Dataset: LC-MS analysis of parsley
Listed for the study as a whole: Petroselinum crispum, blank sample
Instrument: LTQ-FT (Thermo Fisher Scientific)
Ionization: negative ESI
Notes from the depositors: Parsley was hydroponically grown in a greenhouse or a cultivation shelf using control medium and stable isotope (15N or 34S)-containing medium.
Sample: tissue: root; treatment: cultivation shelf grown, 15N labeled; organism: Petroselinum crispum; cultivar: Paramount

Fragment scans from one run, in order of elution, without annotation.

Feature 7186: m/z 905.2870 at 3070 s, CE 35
-----
887.4292 6
875.3636 100
709.2103 6
547.2982 4
517.3112 8
-----

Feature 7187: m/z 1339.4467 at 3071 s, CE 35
-----
996.9723 45
979.4021 100
-----

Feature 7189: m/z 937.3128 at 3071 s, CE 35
-----
919.3495 100
907.3444 74
900.5114 27
893.3625 97
875.2836 46
757.3780 39
741.4119 83
740.0015 94
739.0657 28
723.3933 22
705.6628 21
685.2532 22
601.8664 22
546.8661 33
-----

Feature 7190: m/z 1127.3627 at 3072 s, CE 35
-----
1109.3667 100
1107.6697 26
1079.7742 48
1079.1451 44
1061.4536 22
985.0137 23
949.4507 53
931.3895 20
873.5809 23
851.3145 21
677.1503 22
591.4313 22
491.4764 30
429.1153 24
-----

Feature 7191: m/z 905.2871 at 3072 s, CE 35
-----
887.4188 6
875.3365 100
709.2776 5
547.3360 4
517.2618 9
-----

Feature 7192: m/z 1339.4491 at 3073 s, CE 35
-----
1251.8243 100
-----

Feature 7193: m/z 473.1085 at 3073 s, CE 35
-----
413.2290 16
270.1533 3
269.0757 100
268.1150 20
-----

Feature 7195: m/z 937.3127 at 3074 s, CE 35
-----
919.3679 56
915.0140 33
912.9791 27
907.1226 57
893.5156 49
889.3531 40
875.2391 26
795.5723 24
789.0364 33
741.3873 100
740.7493 49
739.6684 50
699.1608 24
647.7361 39
-----

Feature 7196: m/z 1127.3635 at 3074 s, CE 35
-----
1109.3258 100
967.3151 15
932.9005 24
883.5922 13
851.9844 18
847.5751 11
720.8029 9
695.6409 9
589.5176 9
545.4277 10
519.1038 10
493.5478 12
357.3075 16
342.4180 18
-----

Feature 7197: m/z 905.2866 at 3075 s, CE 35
-----
887.3112 5
875.3820 100
709.2410 4
547.2756 5
517.2407 7
-----

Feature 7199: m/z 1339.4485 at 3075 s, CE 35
-----
1320.6730 40
1299.4288 9
1254.1924 16
1099.1888 100
1028.6437 51
1011.0775 46
970.3639 27
-----

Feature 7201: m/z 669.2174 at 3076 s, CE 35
-----
651.2684 14
639.2179 15
621.2387 4
609.3665 5
339.2569 32
327.2439 21
325.1564 11
324.3066 9
313.1949 8
311.0898 100
309.1863 11
295.1690 8
280.1383 5
-----

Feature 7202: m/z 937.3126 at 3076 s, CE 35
-----
919.3572 100
918.3762 40
907.3737 12
905.2064 15
893.2515 25
892.4365 31
851.7700 12
795.3758 31
789.3282 18
771.3273 11
743.5601 13
741.3469 45
740.3200 16
415.2449 15
-----

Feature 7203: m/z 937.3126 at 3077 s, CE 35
-----
920.4209 72
919.4443 64
908.3631 49
894.2079 100
817.3815 42
795.0482 42
742.4843 45
741.4007 83
727.0005 41
717.6804 30
714.2959 27
705.7191 61
635.2364 23
546.1316 34
-----

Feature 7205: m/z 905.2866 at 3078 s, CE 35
-----
887.3413 6
876.3621 45
875.3657 100
709.3225 6
547.2810 5
517.2960 9
-----

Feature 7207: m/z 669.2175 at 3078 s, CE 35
-----
651.4014 17
639.3830 17
621.2593 7
609.2832 6
339.1915 30
327.2382 15
325.2161 10
324.1589 7
313.2034 8
311.0917 100
309.1516 7
296.2348 4
295.1268 5
280.1361 3
-----

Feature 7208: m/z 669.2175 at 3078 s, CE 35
-----
652.3592 8
651.3256 10
640.3860 8
639.2869 13
340.1876 9
339.1485 25
327.1623 16
325.1556 13
324.1522 6
313.1681 8
312.1632 20
311.0787 100
309.1634 9
295.1562 9
-----

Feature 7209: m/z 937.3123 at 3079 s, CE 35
-----
920.5169 33
894.5173 17
852.1864 31
799.6157 18
790.3378 19
742.3837 100
741.3217 96
698.4013 28
686.1882 23
627.7193 17
548.4172 28
547.1763 23
471.2971 41
459.4661 18
-----

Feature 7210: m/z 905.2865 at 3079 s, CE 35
-----
888.3334 4
887.2993 6
876.3696 70
875.3421 100
857.2493 3
709.2820 4
547.2801 6
518.3019 4
517.1909 11
-----

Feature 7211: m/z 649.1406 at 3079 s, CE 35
-----
632.4742 26
631.6174 64
630.3190 71
590.8633 34
587.6110 70
553.4294 37
533.4018 37
513.5139 45
484.2318 32
473.3486 100
365.0449 24
361.3126 23
310.2675 23
301.1414 23
-----

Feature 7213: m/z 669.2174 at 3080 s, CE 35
-----
651.2370 17
639.3509 18
621.3770 5
609.3919 7
339.2220 31
327.2429 18
325.1300 13
324.1633 9
313.2596 7
311.0581 100
309.1597 8
295.1643 7
-----

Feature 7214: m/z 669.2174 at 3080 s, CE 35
-----
652.3355 8
651.2934 14
640.2976 6
639.3200 14
340.2141 8
339.1674 28
327.1699 17
325.1382 13
324.1052 9
313.1254 9
312.1525 21
311.1196 100
309.1736 10
295.1670 8
-----

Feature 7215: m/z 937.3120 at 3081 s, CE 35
-----
920.4211 40
919.6465 83
894.4333 36
890.5820 24
858.2595 19
806.1574 16
742.1552 62
741.3079 100
735.5698 16
627.5320 22
565.0601 16
548.4641 15
538.2136 16
272.1381 36
-----

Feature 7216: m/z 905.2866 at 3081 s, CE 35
-----
888.4377 4
887.3613 8
876.4394 65
875.3555 100
709.3209 5
547.2208 5
517.2501 10
-----

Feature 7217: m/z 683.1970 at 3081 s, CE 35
-----
665.3994 20
653.2567 8
639.4112 55
609.3461 16
353.1995 100
341.2358 38
339.2589 8
338.2208 20
327.2041 10
323.2356 6
311.1475 63
309.1827 9
297.2097 8
294.1466 9
-----

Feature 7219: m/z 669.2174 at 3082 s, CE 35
-----
652.3967 9
651.3351 11
640.3881 7
639.3549 12
340.2571 8
339.1647 27
327.2123 17
325.1931 14
324.2361 6
313.2071 9
312.1586 21
311.0841 100
309.2710 9
295.1328 7
-----

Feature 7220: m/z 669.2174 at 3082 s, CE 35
-----
653.3624 11
652.3651 17
640.2880 19
340.1979 27
339.2007 19
328.1899 19
327.1689 19
325.1289 17
313.2296 32
312.1432 62
311.1549 100
310.3184 18
296.1736 10
295.1466 12
-----

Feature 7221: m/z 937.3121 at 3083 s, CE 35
-----
921.5418 55
920.7162 32
909.6618 34
907.1949 28
895.2065 100
880.4328 76
876.4388 38
853.2414 27
743.2502 73
742.1620 34
713.5045 25
549.1414 26
474.9800 23
322.1650 22
-----

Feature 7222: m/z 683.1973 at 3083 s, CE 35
-----
665.2285 21
653.2648 6
639.2209 65
609.3873 15
353.1852 100
341.2319 29
339.1883 8
338.0921 23
327.2289 10
323.2548 5
311.1008 59
309.1884 9
297.1246 6
294.2889 6
-----

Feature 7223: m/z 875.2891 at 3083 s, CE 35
-----
857.4256 74
856.3873 27
845.4371 15
831.4018 10
830.3788 11
745.2905 74
744.3356 25
599.3972 100
598.6623 39
567.2863 45
565.3643 16
309.1409 18
307.1146 10
275.1956 23
-----

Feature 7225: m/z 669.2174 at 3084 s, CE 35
-----
653.3495 8
652.2816 19
640.3882 12
610.4112 6
340.1722 17
339.2250 17
328.1805 14
327.1990 13
326.2404 8
325.1688 9
313.1446 19
312.1335 57
311.0709 100
296.1916 8
-----

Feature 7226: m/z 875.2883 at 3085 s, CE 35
-----
857.2805 63
856.2950 23
845.4411 26
831.3383 12
830.3961 8
745.3123 58
744.4713 18
599.2411 100
598.3260 22
567.4028 41
565.3460 21
309.0671 19
307.2365 9
275.2035 14
-----

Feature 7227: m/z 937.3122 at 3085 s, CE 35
-----
921.2398 100
907.2173 32
903.4684 26
895.1809 64
891.7437 22
849.4825 28
797.2808 28
743.4382 82
742.1955 92
669.3636 38
659.3690 20
592.3022 21
547.4068 21
309.1199 24
-----

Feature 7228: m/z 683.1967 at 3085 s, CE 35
-----
665.3752 22
664.7645 8
639.3616 81
609.2989 14
353.1982 100
341.2236 30
339.2447 8
338.1638 23
327.1459 8
322.2372 9
311.1111 50
309.2329 10
297.2118 9
294.2550 8
-----

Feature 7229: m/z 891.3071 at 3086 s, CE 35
-----
873.1930 68
872.5207 15
847.3590 9
846.2981 10
842.8445 7
818.2051 4
760.8709 4
695.3873 100
581.1938 4
563.3274 4
533.1421 5
515.2518 16
371.2476 6
337.1961 9
-----

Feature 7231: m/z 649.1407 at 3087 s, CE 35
-----
631.6272 17
627.4059 32
607.3531 16
606.2925 13
605.3183 100
589.2070 19
588.1745 14
587.0937 8
573.2767 10
513.4141 9
503.7596 13
473.3288 36
472.2786 19
465.3281 8
-----

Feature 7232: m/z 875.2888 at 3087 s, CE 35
-----
857.3117 73
856.3411 21
845.4515 47
831.4026 23
830.3749 12
745.3300 66
744.5446 24
599.2713 100
598.2590 16
567.3052 36
565.3846 28
564.2522 9
309.2535 25
275.1744 20
-----

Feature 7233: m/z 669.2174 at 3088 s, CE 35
-----
653.3356 7
652.3046 13
641.3616 6
640.3575 16
340.1942 17
339.1264 14
328.1253 10
327.2116 10
326.2522 9
325.1201 8
313.2089 15
312.1287 42
311.1386 100
310.0954 8
-----

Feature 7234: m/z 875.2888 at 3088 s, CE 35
-----
859.3369 77
858.2605 63
846.3979 36
832.2195 37
747.2766 50
746.3753 61
745.6773 28
601.3417 42
600.3050 62
599.2183 30
567.3016 100
565.0189 29
309.2145 67
275.1790 36
-----

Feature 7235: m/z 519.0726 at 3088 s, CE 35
-----
491.0716 12
485.1893 4
475.1921 97
441.1452 58
415.1895 12
413.2034 8
397.2667 41
373.2328 100
371.2452 10
359.1245 36
-----

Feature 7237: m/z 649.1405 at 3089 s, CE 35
-----
631.3535 20
627.3802 29
616.9926 11
611.2109 12
607.3625 15
606.2932 7
605.2443 100
589.3472 16
563.2798 8
561.3973 7
473.4102 64
472.2715 6
455.4675 6
257.1275 5
-----

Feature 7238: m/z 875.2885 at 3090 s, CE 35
-----
859.3890 50
858.4008 94
846.4160 55
832.2880 42
747.2984 62
746.2648 67
601.3885 50
600.2702 77
599.2629 34
568.3690 22
567.2736 100
566.3815 36
309.2179 75
275.2322 45
-----

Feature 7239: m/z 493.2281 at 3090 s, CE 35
-----
475.2984 54
447.2333 100
433.3078 44
431.3058 8
413.1755 5
395.2169 5
375.2903 16
331.3228 15
320.9739 6
317.2525 29
241.0966 5
175.0348 15
160.9943 7
156.9837 8
-----

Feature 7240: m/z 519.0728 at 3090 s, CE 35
-----
501.3729 4
491.0800 11
485.1705 7
475.1320 91
441.1873 62
431.1957 5
415.2604 15
413.2410 6
397.2560 50
373.1271 100
371.2033 14
359.2663 30
-----

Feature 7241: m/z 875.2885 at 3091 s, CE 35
-----
858.2847 28
857.2460 63
846.3693 32
845.3279 46
831.3204 48
746.4147 18
745.2905 60
600.3381 31
599.2322 100
567.2902 40
566.3125 13
565.3405 23
309.1077 21
275.1612 17
-----

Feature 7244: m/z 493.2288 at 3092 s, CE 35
-----
475.2533 64
457.3445 10
447.2460 100
433.3316 36
430.8399 5
413.2477 5
405.2955 5
375.2956 9
331.2890 9
317.2764 50
174.9543 19
160.9066 12
156.9655 10
145.1013 5
-----

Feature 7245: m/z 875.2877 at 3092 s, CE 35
-----
859.2122 78
858.3248 73
847.4320 31
846.3568 57
832.3550 66
747.2742 57
746.2917 58
601.3381 56
600.2752 63
568.3785 32
567.2766 100
566.3086 38
309.0838 72
275.1704 32
-----

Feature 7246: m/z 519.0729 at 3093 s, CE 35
-----
491.0791 7
485.2569 5
475.1854 100
441.2065 45
431.2244 4
415.1589 11
413.2780 6
397.2405 38
373.1418 87
371.3258 8
359.1956 32
-----

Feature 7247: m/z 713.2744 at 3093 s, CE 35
-----
695.2014 8
669.2505 100
668.1644 6
661.3960 3
564.9305 8
551.3795 11
521.2216 69
487.3986 6
-----

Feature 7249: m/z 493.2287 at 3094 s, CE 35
-----
475.3153 27
457.4113 6
447.2751 100
433.3214 29
431.3444 5
375.3607 11
331.3542 8
317.3058 29
175.0120 15
161.0434 7
-----

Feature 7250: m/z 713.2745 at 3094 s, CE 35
-----
695.3388 10
694.1424 4
669.3698 100
668.5170 31
667.7563 5
625.6415 3
587.2722 4
565.2541 10
551.2280 17
521.2882 72
520.2668 9
487.3275 8
-----

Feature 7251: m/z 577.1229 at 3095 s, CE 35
-----
373.1104 100
-----

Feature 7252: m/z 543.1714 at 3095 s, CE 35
-----
536.9099 32
525.2021 95
499.2005 19
497.5175 26
496.7877 94
483.8416 20
463.4457 24
456.8674 35
299.2084 29
293.0988 100
242.9252 50
241.9582 22
241.1053 65
196.9578 29
-----

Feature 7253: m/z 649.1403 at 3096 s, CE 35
-----
632.4752 14
631.4103 34
627.8114 28
606.2871 35
590.6430 5
504.1313 7
475.2109 4
474.3685 22
473.3858 100
457.3757 4
437.1773 6
400.3125 4
-----

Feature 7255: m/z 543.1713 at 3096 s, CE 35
-----
525.3063 16
499.4359 12
497.1619 37
496.5034 23
481.4046 8
447.1262 7
411.3220 8
337.2093 7
335.0440 5
329.1001 6
293.1463 100
269.3109 7
243.2515 10
241.0845 10
-----

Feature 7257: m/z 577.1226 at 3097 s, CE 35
-----
373.1248 100
-----

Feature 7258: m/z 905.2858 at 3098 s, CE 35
-----
889.3849 9
888.3517 9
877.3618 51
876.3433 100
711.3712 17
710.2864 4
709.3689 4
667.4186 4
547.2900 3
518.3027 6
517.2633 6
-----

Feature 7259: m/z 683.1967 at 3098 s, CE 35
-----
666.3259 14
665.2551 16
640.2657 32
639.2861 35
354.2487 50
353.1854 100
342.1472 24
341.1446 47
339.1732 26
338.1736 20
327.2361 16
312.1677 26
311.1451 90
309.1472 12
-----

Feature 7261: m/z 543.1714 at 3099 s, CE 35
-----
528.1043 10
525.3674 52
522.1899 6
507.4669 8
499.3367 10
497.0774 100
496.4279 43
447.3666 6
423.2101 16
421.2490 8
345.0738 15
293.1262 77
255.2816 7
197.0889 9
-----

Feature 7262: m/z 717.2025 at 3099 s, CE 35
-----
699.4274 9
673.3615 9
563.2725 80
545.2111 100
447.3245 6
269.0392 37
-----

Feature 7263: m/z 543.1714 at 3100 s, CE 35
-----
525.3793 17
512.7172 11
500.2675 20
497.8578 100
468.2405 5
445.1227 5
406.6771 8
383.0775 6
335.3453 9
294.1977 44
293.0506 90
269.1731 46
268.1708 10
215.9902 6
-----

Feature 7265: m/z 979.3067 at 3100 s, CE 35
-----
961.4578 53
935.5755 43
934.0611 32
905.4587 52
875.0754 34
849.3250 88
817.4802 50
805.4305 33
783.2009 100
735.2385 30
669.3422 34
551.4073 30
547.4202 35
473.4199 30
-----

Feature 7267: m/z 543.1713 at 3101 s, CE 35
-----
526.3798 7
498.0488 74
497.4335 29
445.2427 11
350.2161 8
325.2441 5
311.0448 8
310.1788 5
294.1213 34
293.1503 68
269.2558 100
268.0341 8
258.9638 5
197.0041 11
-----

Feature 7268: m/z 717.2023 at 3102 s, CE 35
-----
699.3449 9
673.3226 5
563.2508 76
545.2248 100
447.1702 5
269.0524 30
-----

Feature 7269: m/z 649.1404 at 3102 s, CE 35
-----
633.4413 47
632.3878 55
629.3332 23
607.3417 49
604.8681 34
589.5032 14
588.2886 10
571.3256 26
504.4335 10
475.4222 56
474.4448 100
457.2888 16
313.3383 16
311.2905 10
-----

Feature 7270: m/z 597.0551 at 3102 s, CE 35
-----
579.1474 7
553.1289 100
511.2298 61
283.1529 5
-----

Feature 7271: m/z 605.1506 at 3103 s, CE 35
-----
563.2421 47
545.3029 20
473.2980 36
443.1769 6
311.1544 4
269.0330 100
-----

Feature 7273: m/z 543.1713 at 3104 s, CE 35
-----
527.2553 4
526.2407 8
514.4279 5
508.5648 6
500.3931 12
497.9776 91
496.6054 15
445.2692 5
294.0446 71
293.0085 100
283.0638 5
269.0060 87
215.1476 10
197.1542 6
-----

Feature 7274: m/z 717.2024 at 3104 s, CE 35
-----
699.2794 9
673.2636 7
563.2414 85
545.2391 100
447.2529 5
269.0522 33
-----

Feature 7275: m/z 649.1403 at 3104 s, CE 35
-----
636.2843 7
633.1936 14
632.3265 8
607.2661 22
605.4528 13
589.2527 13
575.4720 10
571.1163 10
561.3945 10
491.3954 8
489.4392 10
475.4008 100
474.3155 39
473.3634 11
-----

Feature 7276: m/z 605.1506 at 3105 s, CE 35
-----
563.2455 47
545.2401 17
473.2266 31
443.2665 6
311.0897 5
269.0754 100
-----

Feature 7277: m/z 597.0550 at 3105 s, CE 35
-----
579.2055 4
553.1219 100
511.1459 55
283.1623 5
-----

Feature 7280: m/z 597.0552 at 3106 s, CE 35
-----
579.2138 6
553.1266 100
511.1355 54
283.0492 4
-----

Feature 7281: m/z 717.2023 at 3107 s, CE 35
-----
699.2726 8
673.3304 4
564.3058 29
563.2343 95
546.3045 29
545.2652 100
447.2697 6
270.1696 7
269.0691 41
-----

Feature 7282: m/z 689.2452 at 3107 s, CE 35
-----
671.5038 9
645.2739 4
627.3467 5
567.2476 100
566.2921 8
526.4752 3
309.0437 7
291.1952 7
275.1161 22
257.0174 8
-----

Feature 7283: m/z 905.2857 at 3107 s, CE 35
-----
887.4890 5
875.3634 100
861.1960 4
665.1904 3
517.3369 8
-----

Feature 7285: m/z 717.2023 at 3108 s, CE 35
-----
700.3262 3
699.2578 7
673.3270 6
564.2640 25
563.2274 100
546.2439 28
545.2321 100
447.2160 7
270.0907 4
269.0749 37
-----

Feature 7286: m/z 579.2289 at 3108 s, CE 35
-----
535.3657 100
533.4293 61
513.5692 11
495.0013 11
493.5674 11
454.8986 7
405.3132 7
403.3390 10
393.3723 15
385.2606 8
383.3776 7
375.1487 88
374.1135 19
373.2189 41
-----

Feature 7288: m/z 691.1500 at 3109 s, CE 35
-----
673.3827 11
672.3160 13
661.2576 10
646.3603 5
645.3000 7
628.4031 8
569.2591 36
568.2535 100
567.3143 38
563.2734 6
309.1880 10
276.2256 6
275.2197 20
257.0703 9
-----

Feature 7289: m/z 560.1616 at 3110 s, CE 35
-----
550.9742 83
542.4682 41
541.4742 90
533.4916 39
516.3636 33
498.4966 100
479.5178 21
428.0192 47
356.9946 34
349.3689 28
337.3599 25
282.2791 23
263.0055 20
220.1439 19
-----

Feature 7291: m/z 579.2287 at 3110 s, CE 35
-----
535.4224 100
533.2974 15
491.3962 7
403.2339 3
375.0270 10
-----

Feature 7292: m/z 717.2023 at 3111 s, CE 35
-----
699.2598 6
673.2542 4
564.2664 28
563.2448 100
546.3415 31
545.2548 95
447.1941 8
270.1748 6
269.0938 37
-----

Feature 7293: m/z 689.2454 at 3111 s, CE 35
-----
671.2903 6
627.3999 8
567.2049 100
549.2637 4
526.5703 4
525.5208 4
309.2115 9
291.1295 7
275.1812 19
256.9637 7
-----

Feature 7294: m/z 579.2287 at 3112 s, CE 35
-----
561.4842 4
557.8708 13
537.1552 3
536.2573 100
534.5197 8
533.4292 7
522.0462 5
521.2600 4
449.4940 5
404.3643 7
391.4038 4
376.1157 9
-----

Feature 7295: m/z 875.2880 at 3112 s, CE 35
-----
858.4268 36
857.3190 69
846.3630 36
845.3342 79
832.4141 18
831.3456 100
746.2264 18
745.2366 72
600.2061 29
599.2006 86
567.2603 28
565.2189 29
309.2073 54
275.0687 18
-----

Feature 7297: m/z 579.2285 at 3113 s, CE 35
-----
535.3201 100
533.2355 14
-----

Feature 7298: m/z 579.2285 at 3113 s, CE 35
-----
562.3503 8
561.4830 5
536.3583 100
535.3949 11
534.4135 9
533.6054 14
462.1401 5
460.1110 4
449.4221 5
396.2955 5
383.3157 5
374.9249 6
276.0142 4
272.1631 4
-----

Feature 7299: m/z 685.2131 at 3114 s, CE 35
-----
667.3038 11
653.3723 100
523.4457 81
522.4000 20
521.6166 4
477.4698 8
373.2703 9
329.2773 7
311.1821 10
297.0709 14
-----

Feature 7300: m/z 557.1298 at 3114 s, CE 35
-----
539.2637 16
515.3825 27
513.2386 5
512.1751 3
437.2674 10
407.4514 3
371.3604 8
353.1313 5
339.2438 5
335.2377 5
185.0158 100
-----

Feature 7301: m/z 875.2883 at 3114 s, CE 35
-----
858.2896 29
857.3018 86
846.3851 35
845.3874 88
832.4171 28
831.3742 79
746.3418 21
745.2834 60
600.3419 27
599.1902 100
567.3080 32
565.2657 23
309.2005 63
275.0515 21
-----

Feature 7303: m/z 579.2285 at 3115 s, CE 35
-----
558.4448 4
536.4944 100
535.5838 15
533.6837 4
-----
